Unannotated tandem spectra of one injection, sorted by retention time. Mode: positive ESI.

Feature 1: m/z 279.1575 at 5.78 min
strong (>30%): 149.0226
medium (5-30%): 149.0594 261.1465 279.1561
weak (<5%): 123.0792 137.0954 221.1141 233.1506

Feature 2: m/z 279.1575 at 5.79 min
strong (>30%): 205.0744
medium (5-30%): 149.0541 221.2537 261.1862
weak (<5%): 243.1739

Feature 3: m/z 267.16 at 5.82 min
strong (>30%): 209.1338 249.1633
medium (5-30%): 121.0970 123.0983 139.1412 167.1001 169.1147 193.2417 197.2117 203.1992 207.1845 221.1241 225.1312 231.1927 235.1112
weak (<5%): 165.0555 191.1922 211.0925

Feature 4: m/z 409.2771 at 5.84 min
strong (>30%): 391.3232 392.3243
medium (5-30%): 123.0272 221.0703 277.2737 279.2090 292.3208 293.2587 309.2192 333.3818 335.3541 336.2646 349.3438 351.2063 363.3294 364.2349 377.3373
weak (<5%): 321.2840

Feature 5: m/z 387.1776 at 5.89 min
strong (>30%): 105.0712 281.0902 331.1658
medium (5-30%): 119.0759 127.0306 233.0506 255.1523 263.0564 265.1113 313.1948 327.2202 369.2484
weak (<5%): 97.0476 137.0579 145.0332 197.0768 245.0692

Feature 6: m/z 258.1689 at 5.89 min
strong (>30%): 111.0799 113.0591 223.1322 241.1426
medium (5-30%): 176.1006 177.1266 195.1372 205.1216

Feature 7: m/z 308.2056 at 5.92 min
strong (>30%): 207.1107 224.0954 290.2498 291.1877
medium (5-30%): 225.1960 250.2122
weak (<5%): 208.1512 248.2898 251.1786 273.2013

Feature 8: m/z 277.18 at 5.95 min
strong (>30%): 221.1336 259.1465
medium (5-30%): 137.0912 149.0540 155.0904 181.2107 193.1798 203.1087 217.1461 219.1619 231.1183 235.1734 241.1949 249.1407
weak (<5%): 123.1364 163.1946 165.0523 260.2242

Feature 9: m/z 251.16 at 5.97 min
strong (>30%): 123.0880 209.1102 233.1402
medium (5-30%): 149.0986 167.0974 175.1379 181.0958 187.1518 191.1785 193.1079 195.2025 205.1050 215.0978
weak (<5%): 109.1201 121.1009 129.0643 177.1437 221.2225

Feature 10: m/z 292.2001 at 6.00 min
strong (>30%): 209.1545 274.1932 275.1829
medium (5-30%): 131.0460 141.1219 210.1602 218.1953 219.0617 220.1847 221.1733 222.1982 235.2176 236.1134 246.0357 247.1769 250.2656 260.1536 264.1381

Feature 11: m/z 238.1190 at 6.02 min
strong (>30%): 156.1292 220.1479
medium (5-30%): 180.1181 221.1765
weak (<5%): 178.1548 192.1321 219.1417

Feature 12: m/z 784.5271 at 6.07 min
strong (>30%): 409.3434 754.8020 766.9615 767.6052
medium (5-30%): 199.2498 376.0555 392.1740 393.3398 398.0320 577.3478 599.6146 617.3909 688.2714 697.5543 745.2899 749.5552 753.0808 755.4584

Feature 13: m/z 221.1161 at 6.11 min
strong (>30%): 221.1164
medium (5-30%): 99.0434 165.0539 179.1059 193.1215 203.1060
weak (<5%): 133.1004 137.0592 147.0797 149.0592 151.0728 151.1111 161.0955 163.1111 175.0746 175.1111 177.0898 193.0852

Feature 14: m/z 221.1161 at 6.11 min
strong (>30%): 99.0339 165.0860 203.0922
medium (5-30%): 149.0931 163.1909 175.1871 179.1881 193.1545
weak (<5%): 135.1330 161.1944

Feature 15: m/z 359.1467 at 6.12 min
strong (>30%): 91.0535 302.1849
medium (5-30%): 105.0329 303.1882

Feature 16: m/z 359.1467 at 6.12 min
strong (>30%): 91.0742 127.0145 249.0627 251.0882 267.0817 302.2017 303.2019 341.1144
medium (5-30%): 97.0351 105.0193 145.0495 219.0596 231.1342
weak (<5%): 85.0685 109.0591 189.1068 195.0811 237.1393

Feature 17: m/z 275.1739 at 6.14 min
strong (>30%): 153.1351 219.0603 257.1656
medium (5-30%): 149.0706 169.1007 187.2144 191.1858 201.0536 205.2213 215.1809 217.2145 229.2036 231.1063 233.1842 247.1760 258.1671
weak (<5%): 137.0405 239.2040

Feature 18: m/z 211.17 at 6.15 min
strong (>30%): 165.1837 193.1613
medium (5-30%): 83.0910 97.1303 109.1471 123.1139 127.0934 137.1287 141.1121 147.1643 151.1186 155.1249 169.1464 175.1874 194.1927
weak (<5%): 69.0845 111.1175 153.1884

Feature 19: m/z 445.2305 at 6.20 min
strong (>30%): 123.0410 139.0724 181.0828 195.0986 197.1140 255.1196 255.1559 313.1976 371.2384 385.2533
medium (5-30%): 137.0568 179.1035 183.0623 197.0772 237.1443 239.1247 253.1404 329.1553

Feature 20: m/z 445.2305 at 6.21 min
strong (>30%): 255.1557 313.2128 329.1725 371.1941 385.2806 427.2391 428.2148 429.1459
medium (5-30%): 137.1243 179.1034 195.1911 197.0985 239.1811 269.1703 297.2421 327.2563 387.0818 415.2529

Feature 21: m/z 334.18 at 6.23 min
strong (>30%): 250.1334 316.2128
medium (5-30%): 97.0542 111.1090 113.1190 123.1135 149.0293 167.1313 169.1632 171.1599 251.1425 260.2235 264.1202 274.1897 289.0471 298.3001 306.3071 317.2635

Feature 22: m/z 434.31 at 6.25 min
strong (>30%): 376.2751 417.3450
medium (5-30%): 113.1434 155.1507 167.1650 183.2039 215.1358 371.3188 383.2333 388.3388 389.2568 399.3845 416.4989
weak (<5%): 257.2062 267.1194 332.2213 350.3527 426.2914

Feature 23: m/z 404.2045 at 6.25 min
strong (>30%): 91.0536 129.0541 147.0647
medium (5-30%): 97.0640 99.0436 105.0328 105.0691 107.0485 111.0438 142.0969 359.1480 360.3942 376.2523
weak (<5%): 107.0819 140.1614 226.2260 240.7852 387.3143

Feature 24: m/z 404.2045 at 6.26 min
strong (>30%): 359.1792 387.2365
medium (5-30%): 253.0275 341.1995 386.4412
weak (<5%): 267.1147

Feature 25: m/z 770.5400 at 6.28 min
strong (>30%): 393.2527 394.2762 395.2859 735.2444 752.4597 753.4233
medium (5-30%): 376.2726 377.2850 379.3748 563.8191 629.6839 632.8901 655.6133 739.5582 740.5477 741.4384 754.6476 762.0016

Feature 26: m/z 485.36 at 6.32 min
strong (>30%): 302.2149
medium (5-30%): 102.0887 184.1638 303.2430 385.2937 411.2545 424.3540 425.3104 467.2747 468.3068
weak (<5%): 123.1507 195.0692 279.1483 293.2221 353.3093 453.2927 455.4056 476.3583

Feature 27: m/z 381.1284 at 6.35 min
strong (>30%): 309.2493 310.2344 311.2146 335.2338 336.2615 363.2812
medium (5-30%): 195.1469 265.1540 266.2280 267.2240 293.2503 307.3004 321.3104 323.2810 345.2761 349.2825 362.3397 364.1719

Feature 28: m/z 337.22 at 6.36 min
strong (>30%): 319.2475 320.2030
medium (5-30%): 123.1598 195.1573 209.2253 235.1831 263.2651 267.1437 277.1972 279.1526 291.3344 292.2163 301.3332
weak (<5%): 191.2002 221.1445 249.1765 253.1822 309.2760

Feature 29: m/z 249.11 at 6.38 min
strong (>30%): 149.0592 249.1114
medium (5-30%): 99.0434 127.0749 135.0799 161.0956 175.0748 175.1111 189.0904 203.1060 221.1166 221.1503 231.1007 231.1371 231.1734
weak (<5%): 121.0279 179.1059 191.1060

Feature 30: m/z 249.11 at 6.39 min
strong (>30%): 127.0722 149.0608 221.1092 231.1306
medium (5-30%): 99.1073 123.1000 135.0536 161.1755 175.0848 176.0998 179.1908 189.1153 193.2081 203.1451 207.1638

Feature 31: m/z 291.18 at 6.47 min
strong (>30%): 235.0975 273.2043
medium (5-30%): 123.1432 149.0413 163.1498 179.0976 189.1367 209.1831 217.2378 221.1714 231.1217 233.2010 245.1975 249.1969 255.2067 274.2311
weak (<5%): 177.1354 207.1355

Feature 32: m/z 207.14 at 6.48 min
strong (>30%): 149.1133 189.1797
medium (5-30%): 57.0735 135.1765 137.1541 151.1706 161.1755 165.1712 179.1877
weak (<5%): 113.1182 133.1700

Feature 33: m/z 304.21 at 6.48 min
strong (>30%): 277.1804
medium (5-30%): 113.0591 127.0746 211.1314 234.1536 276.1781 286.1756 286.2142
weak (<5%): 97.0644 99.0797 116.8946 132.1026 185.2034 241.2827

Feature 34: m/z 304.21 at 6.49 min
strong (>30%): 169.1666 211.1396 286.1976 287.1653
medium (5-30%): 85.0879 97.1180 113.0808 157.1564 185.1965 219.2330 234.2360 237.2136 248.2333 251.2090 269.2646 277.3031
weak (<5%): 149.1722 259.3051

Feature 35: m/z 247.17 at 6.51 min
strong (>30%): 189.1425 191.1271 219.1588 229.1395
medium (5-30%): 125.0766 135.0999 149.0995 173.1147 177.1790 187.1613 201.1404 203.1437 205.1476
weak (<5%): 147.0663 151.1005 161.1944 163.1327 175.1867

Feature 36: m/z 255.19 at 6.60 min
strong (>30%): 237.2263
medium (5-30%): 113.0810 154.1176 181.2157 194.2058 195.1370 209.1758 219.1489 238.1577
weak (<5%): 191.2254 227.1510

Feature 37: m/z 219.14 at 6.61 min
strong (>30%): 201.0994
medium (5-30%): 135.1381 149.0851 159.1252 161.0853 163.1108 173.2077 175.2233 177.1641 191.1517 192.1617 219.1424
weak (<5%): 147.1727

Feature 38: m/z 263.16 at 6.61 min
strong (>30%): 149.0592 263.1627
medium (5-30%): 113.0592 113.0955 123.0799 135.0800 141.0905 175.1111 177.0903 189.0903 189.1269 203.1060 217.1215 217.1587 233.1501 235.1320 245.1164 245.1525

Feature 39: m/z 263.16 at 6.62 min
strong (>30%): 245.1736
medium (5-30%): 113.0827 141.0397 149.0783 170.1124 177.0737 189.0925 203.1352 205.1409 217.1093 221.1658 227.1539 235.1021
weak (<5%): 175.1008 187.1443 201.1513 207.1242 233.2579

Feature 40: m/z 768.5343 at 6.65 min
strong (>30%): 392.3390 393.3875 751.6702
medium (5-30%): 292.2308 308.0626 337.1717 375.1637 376.2354 377.3007 391.2941 668.4926 733.6287 736.2912 750.9199
weak (<5%): 502.3148 572.2036 627.5600 637.6277

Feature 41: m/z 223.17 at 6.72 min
strong (>30%): 205.1294
medium (5-30%): 123.0817 127.0813 147.1041 149.0280 153.1581 161.1671 163.0857 165.1026 167.1464 177.0572 179.1832 181.0825 187.1636 191.1166
weak (<5%): 101.1095 137.1447 195.2030

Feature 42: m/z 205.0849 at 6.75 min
strong (>30%): 135.0872 149.0671 163.0985 177.1838 187.1482
medium (5-30%): 121.1347 137.0782 161.1539 188.2050
weak (<5%): 132.1468

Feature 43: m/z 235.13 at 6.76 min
strong (>30%): 113.0591 217.1215 235.1323
medium (5-30%): 95.0484 135.0798 149.0591 161.0955 165.0904 167.0696 175.1111 179.0695 179.1061 189.1267 217.1584
weak (<5%): 151.0748 177.0904 177.1266 189.1636

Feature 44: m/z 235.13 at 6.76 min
strong (>30%): 113.1127 167.1142 217.1823
medium (5-30%): 149.0596 151.1889 161.1882 165.1208 177.1876 179.1033 189.1682 193.1219 207.1868
weak (<5%): 137.1081 191.1920

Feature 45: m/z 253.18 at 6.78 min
strong (>30%): 235.2083
medium (5-30%): 123.1307 175.0970 177.1451 179.1616 195.1792 197.1413 207.1669 217.2057 221.1627
weak (<5%): 125.0940 137.1546 149.1224 151.0988 165.1477 211.2442 225.1929 236.1976

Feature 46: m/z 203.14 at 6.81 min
strong (>30%): 74.0521 155.1732 161.1556 175.1716 185.1456
medium (5-30%): 112.1055 140.1529 145.1062 147.1620 157.1437 170.1782
weak (<5%): 123.1596 135.1442

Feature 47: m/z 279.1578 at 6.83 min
strong (>30%): 149.0228
medium (5-30%): 279.1576
weak (<5%): 137.0954 149.0599

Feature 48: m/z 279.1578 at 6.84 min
strong (>30%): 205.0471
medium (5-30%): 149.0268 261.2036

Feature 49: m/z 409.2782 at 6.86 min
strong (>30%): 392.2583
medium (5-30%): 292.2271 293.2191 333.2409 349.2103 391.2602
weak (<5%): 277.0687 309.3143 335.2709 361.2878

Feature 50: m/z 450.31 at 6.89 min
strong (>30%): 377.2908 392.2437 432.3098 433.2766
medium (5-30%): 99.0542 113.0621 123.0368 215.2159 366.2436 369.2593 376.3756 387.2206 394.1225 399.2676 404.3870 405.2640 415.2540 418.3153

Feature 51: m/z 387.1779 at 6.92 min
strong (>30%): 105.0617 281.0742 331.1284
medium (5-30%): 119.0306 127.0280 233.1430 263.1086 265.1320 369.2069
weak (<5%): 97.0235 145.0832 245.0548

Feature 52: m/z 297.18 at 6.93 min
strong (>30%): 196.0618 279.1967
medium (5-30%): 102.0698 195.2080 251.1821 253.1833 261.2749 280.2473
weak (<5%): 227.1459 233.2453

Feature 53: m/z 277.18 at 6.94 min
strong (>30%): 221.1228 259.2118
medium (5-30%): 137.0925 149.1088 155.1099 165.0768 193.0780 203.1075 217.1596 219.1749 231.1459 249.1977
weak (<5%): 123.1415 205.1461 215.1465 235.1877 241.2957

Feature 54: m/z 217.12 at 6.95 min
strong (>30%): 161.0970 175.1572 189.1385 199.1406
medium (5-30%): 91.0884 105.0155 111.0946 119.0348 129.1288 133.1110 135.1311 147.1273 149.1106 155.1190 157.1737 159.1523 173.0964 176.0764

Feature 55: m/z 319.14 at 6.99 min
strong (>30%): 249.1685 273.1328 301.2289
medium (5-30%): 123.0632 149.0819 189.2162 197.1887 219.1627 233.2272 235.1798 251.1880 259.2034 261.2875 263.2213 277.1527 283.2867 291.2369 302.2103

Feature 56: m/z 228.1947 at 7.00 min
strong (>30%): 95.0849 109.1006 175.1474 193.1580 210.1845 228.1945
medium (5-30%): 97.0644 97.1005 111.0801 119.0851 123.1163 133.1007 135.1164 137.0954 147.1162 149.1319 151.1477 211.1685

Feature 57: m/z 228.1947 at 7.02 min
strong (>30%): 175.1676 193.1930 211.1523
medium (5-30%): 192.2230 210.2357

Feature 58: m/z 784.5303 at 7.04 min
strong (>30%): 407.4515 408.3704 409.3999 755.0470 766.4813 767.4074 775.9628
medium (5-30%): 199.1710 207.9618 376.3291 392.2573 393.3852 599.6400 697.7382 724.0432 733.1932 748.1047 749.6328

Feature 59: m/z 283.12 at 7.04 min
strong (>30%): 119.0485
medium (5-30%): 109.1006 137.0592 155.1060 161.0593 209.1528 219.1738 237.1839 247.1683 265.1223 265.1786
weak (<5%): 111.0435 129.0540 195.1370 265.2143

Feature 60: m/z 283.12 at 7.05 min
strong (>30%): 265.1854
medium (5-30%): 119.0452 237.2083 247.2025
weak (<5%): 147.0561 233.1633

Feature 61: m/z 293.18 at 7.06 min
strong (>30%): 209.2074 275.1778
medium (5-30%): 123.0672 139.1599 210.1079 233.2581 235.2819 237.2088 239.2375 247.2002 257.2287 276.1105
weak (<5%): 149.1976 155.1699 165.1456 219.2619 251.2330 265.1632

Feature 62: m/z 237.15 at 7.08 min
strong (>30%): 219.1303
medium (5-30%): 115.1109 121.0484 163.1741 177.1540 179.0979 181.1098 191.1599 193.0873 195.1149 201.0978 209.0691
weak (<5%): 109.1212 123.0632 137.1581 149.1900 167.0682

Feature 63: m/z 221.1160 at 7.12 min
strong (>30%): 221.1165
medium (5-30%): 149.0592 165.0540 179.1060 193.1217 203.1060
weak (<5%): 99.0435 137.0592 151.0746 151.1111 163.1114 175.1111 193.0853

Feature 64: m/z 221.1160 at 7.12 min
strong (>30%): 165.0236 203.1167
medium (5-30%): 99.0462 149.1701 163.0911 175.1385 179.1545 193.1216
weak (<5%): 177.1945

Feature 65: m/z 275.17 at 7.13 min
strong (>30%): 153.0864 219.1059 257.1649
medium (5-30%): 149.1555 169.0511 187.2011 191.1525 201.1451 205.1528 215.1388 217.2137 229.1544 231.2598 233.0891 239.1744 247.2872 258.1322
weak (<5%): 203.1934

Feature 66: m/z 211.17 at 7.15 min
strong (>30%): 165.2079 193.1560
medium (5-30%): 69.0866 109.1100 111.1075 123.0934 127.0592 137.0845 141.0822 147.1272 151.1575 153.1114 155.1465 169.1350 175.1243
weak (<5%): 85.0791 183.1068

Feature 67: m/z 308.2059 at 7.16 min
strong (>30%): 221.1389 253.1658 277.2085 291.2305
medium (5-30%): 109.1488 115.0907 181.1926 193.1712 207.1653 208.1477 225.1614 235.1330 239.1592 249.2540 251.2055 263.2588 273.2300
weak (<5%): 281.2807

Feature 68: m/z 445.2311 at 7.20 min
strong (>30%): 329.3255 427.2874 428.2059 429.0857
medium (5-30%): 239.2772 253.2470 255.1969 313.1953 353.4280 369.3399 371.2840 376.2992 377.3996 385.3166 399.4408 400.3124 410.3202 415.3542

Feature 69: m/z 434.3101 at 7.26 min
strong (>30%): 376.3016 389.1611
medium (5-30%): 123.0720 334.8909 350.2602 371.1873 388.2072 399.2513 416.3513 417.2522
weak (<5%): 125.1221 137.0567 268.1175 333.0895 353.2603 379.2893 387.1551 418.1378

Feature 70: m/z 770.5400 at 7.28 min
strong (>30%): 394.3078 395.3459 740.9484 752.8398 753.5749
medium (5-30%): 379.2735 385.8864 393.3846 398.3002 675.4171 710.6027 717.4141 727.4414 734.4423 735.5255 739.5082 761.9407 762.6241

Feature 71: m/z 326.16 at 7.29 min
strong (>30%): 308.2422 309.1518
medium (5-30%): 207.1962 228.1774 243.0871 250.7798 252.1380 253.1253 266.2854 267.2758 268.3153 280.2348 281.2377 284.2449 290.2816 294.2039 298.3056 307.3691

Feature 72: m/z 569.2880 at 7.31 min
strong (>30%): 135.0400 265.0960 285.1308 325.1804 327.1801
medium (5-30%): 173.0950 194.2076 283.1546 457.2848 551.3306 552.4604 560.8294
weak (<5%): 149.0498 159.0888 191.1100 326.2561 509.3850 539.4165

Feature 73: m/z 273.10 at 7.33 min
strong (>30%): 213.0621
medium (5-30%): 203.1086 255.2184
weak (<5%): 90.0884 189.1218 215.2327 217.1420 231.2457 245.1634 256.2368

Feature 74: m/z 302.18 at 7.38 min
strong (>30%): 275.1746
medium (5-30%): 218.1282
weak (<5%): 260.1513

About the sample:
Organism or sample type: Homo sapiens
Instrument: LTQ Orbitrap Velos
Preparation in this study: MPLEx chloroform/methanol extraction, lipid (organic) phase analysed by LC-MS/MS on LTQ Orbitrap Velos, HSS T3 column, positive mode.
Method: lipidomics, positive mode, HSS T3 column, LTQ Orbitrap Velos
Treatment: icMERS-CoV infection
Time: 0 h
Extract: MPLEx chloroform phase (lipids)
Material: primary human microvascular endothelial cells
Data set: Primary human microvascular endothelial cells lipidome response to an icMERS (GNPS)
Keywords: omics, lipidomics, MERS-CoV
